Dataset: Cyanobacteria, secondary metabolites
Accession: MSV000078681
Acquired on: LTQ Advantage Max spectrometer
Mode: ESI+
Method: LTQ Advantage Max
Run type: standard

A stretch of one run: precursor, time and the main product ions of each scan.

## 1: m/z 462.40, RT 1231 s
176.8730 ... 6
198.9469 ... 4
221.0103 ... 16
229.2819 ... 18
230.0187 ... 6
242.8387 ... 19
264.9996 ... 20
268.0192 ... 3
271.1372 ... 3
273.2369 ... 7
287.3358 ... 8
315.2498 ... 5
316.1386 ... 3
317.9969 ... 3
321.0863 ... 3
340.0078 ... 9
342.8456 ... 6
362.2241 ... 100
363.2148 ... 6
370.8036 ... 57
371.7455 ... 4
377.4181 ... 7
420.7771 ... 3
426.3123 ... 4
427.5027 ... 3
431.0985 ... 4
439.9115 ... 5
453.0480 ... 11

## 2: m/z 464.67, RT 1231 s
165.9459 ... 6
176.9382 ... 3
187.9433 ... 15
210.0480 ... 24
231.8929 ... 33
253.8862 ... 26
271.0377 ... 4
275.9481 ... 18
279.0062 ... 3
298.1062 ... 8
301.0211 ... 11
315.0444 ... 2
319.6560 ... 2
323.1926 ... 18
329.2248 ... 3
333.1808 ... 5
345.0123 ... 11
366.8240 ... 4
373.2218 ... 100
377.3418 ... 5
420.2164 ... 3
437.3006 ... 4
442.1609 ... 6

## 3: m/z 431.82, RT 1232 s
133.0579 ... 6
154.9434 ... 5
176.9535 ... 15
199.0166 ... 23
221.0041 ... 25
243.0595 ... 41
264.9307 ... 18
270.9091 ... 9
286.7996 ... 5
289.9146 ... 2
314.8332 ... 9
333.1173 ... 3
340.0510 ... 100
340.6809 ... 15
417.3523 ... 2

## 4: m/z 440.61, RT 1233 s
176.8917 ... 6
215.1185 ... 3
221.1047 ... 4
243.2596 ... 16
252.0505 ... 2
264.8493 ... 8
270.9634 ... 5
286.7607 ... 4
298.2202 ... 4
299.0190 ... 3
315.1743 ... 11
316.1302 ... 2
340.2056 ... 100
341.0768 ... 5
342.1395 ... 7
349.2278 ... 11
358.7848 ... 3
364.8061 ... 3
396.2620 ... 4
397.1019 ... 3
398.1290 ... 3
402.4928 ... 3
403.9174 ... 3
405.0509 ... 2
418.1978 ... 5
422.3053 ... 7
424.3954 ... 2
431.2415 ... 40

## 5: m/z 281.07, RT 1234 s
94.9957 ... 2
109.0607 ... 4
129.1115 ... 2
142.0231 ... 3
150.1677 ... 4
165.9921 ... 2
170.1192 ... 2
180.0860 ... 3
183.2109 ... 2
185.1675 ... 3
190.0922 ... 2
211.2293 ... 2
245.0804 ... 9
246.2197 ... 58
264.2875 ... 100

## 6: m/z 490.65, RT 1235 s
169.0560 ... 16
175.9795 ... 51
177.0977 ... 3
266.1186 ... 100
267.1715 ... 10
321.9292 ... 6

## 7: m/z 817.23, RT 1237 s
264.9115 ... 19
270.9219 ... 38
308.9597 ... 30
314.9460 ... 80
353.2156 ... 56
397.0399 ... 12
465.2086 ... 20
484.9283 ... 11
491.2593 ... 13
503.4062 ... 10
506.8409 ... 15
562.4692 ... 26
573.3611 ... 39
589.6646 ... 11
590.9910 ... 39
591.6655 ... 31
596.9686 ... 17
635.1512 ... 100
641.2498 ... 29
685.3185 ... 30
728.9926 ... 16
736.5461 ... 15
758.8350 ... 10
772.8152 ... 32
773.4240 ... 25
789.1288 ... 12
798.3267 ... 23
799.5612 ... 55

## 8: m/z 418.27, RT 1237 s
132.8978 ... 2
176.7842 ... 10
178.1374 ... 2
198.9563 ... 5
221.0076 ... 27
243.0072 ... 5
265.0532 ... 13
282.0410 ... 4
289.7502 ... 7
293.3143 ... 5
298.3016 ... 2
309.0006 ... 8
315.3516 ... 10
316.2061 ... 4
318.0609 ... 100
318.7787 ... 5
327.7280 ... 2
348.3275 ... 3
377.3968 ... 4
391.3279 ... 8
395.6637 ... 4
400.7360 ... 10
409.0010 ... 75
409.8299 ... 4

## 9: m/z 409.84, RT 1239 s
132.9738 ... 5
155.0535 ... 3
176.9637 ... 13
199.0294 ... 13
220.9628 ... 25
243.0327 ... 14
265.1140 ... 15
271.1264 ... 5
295.9411 ... 4
308.9727 ... 3
314.8951 ... 3
318.0854 ... 100

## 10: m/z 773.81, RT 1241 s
264.9800 ... 19
266.9747 ... 10
270.9670 ... 46
283.0621 ... 13
309.1175 ... 27
311.1837 ... 9
314.9030 ... 100
326.9046 ... 8
352.8921 ... 17
358.7833 ... 9
396.8465 ... 20
440.5164 ... 9
441.1215 ... 14
465.2461 ... 13
484.8533 ... 15
503.2400 ... 10
509.0207 ... 8
529.1592 ... 10
534.6976 ... 13
547.0691 ... 10
553.0706 ... 15
591.3020 ... 81
597.2240 ... 15
641.2623 ... 21
684.5557 ... 8
685.2760 ... 68
729.2405 ... 69
754.9642 ... 14

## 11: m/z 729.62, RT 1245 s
221.1647 ... 25
223.0924 ... 12
264.9618 ... 19
270.9943 ... 56
283.1689 ... 16
309.0349 ... 22
310.9821 ... 8
314.3893 ... 21
315.0215 ... 100
326.7274 ... 18
327.3977 ... 8
353.0325 ... 20
370.7399 ... 7
397.0962 ... 22
421.3006 ... 10
440.9816 ... 11
459.2354 ... 16
465.1188 ... 8
485.1860 ... 15
490.4066 ... 8
503.0068 ... 22
509.0431 ... 8
547.0823 ... 82
553.1340 ... 7
597.3005 ... 24
641.3643 ... 50
685.2250 ... 77
710.9851 ... 12

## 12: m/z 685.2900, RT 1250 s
220.9624 ... 15
265.1250 ... 19
267.1201 ... 14
271.0118 ... 53
282.9465 ... 20
309.1025 ... 41
314.9968 ... 100
325.9449 ... 13
353.1979 ... 17
355.1599 ... 14
358.4341 ... 25
359.4146 ... 11
397.0484 ... 19
415.1852 ... 14
421.1828 ... 14
428.8896 ... 27
429.8081 ... 60
441.0530 ... 14
458.4211 ... 8
459.1416 ... 14
465.2869 ... 18
503.1401 ... 96
509.2555 ... 12
553.1025 ... 18
597.1464 ... 53
641.1726 ... 82
666.6288 ... 13
667.6383 ... 9

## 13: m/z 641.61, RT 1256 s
220.9301 ... 29
227.0912 ... 10
239.1464 ... 5
264.9991 ... 29
267.1803 ... 6
271.0135 ... 41
282.8689 ... 10
308.9983 ... 18
314.8575 ... 99
326.7513 ... 10
353.1922 ... 23
358.7296 ... 6
371.1262 ... 11
377.1708 ... 6
384.1570 ... 5
397.0560 ... 8
402.2000 ... 8
403.4044 ... 13
404.4813 ... 5
415.0577 ... 11
421.0974 ... 13
441.1047 ... 9
459.0892 ... 100
464.9515 ... 16
509.1711 ... 14
553.2675 ... 50
597.1426 ... 63
623.2877 ... 30
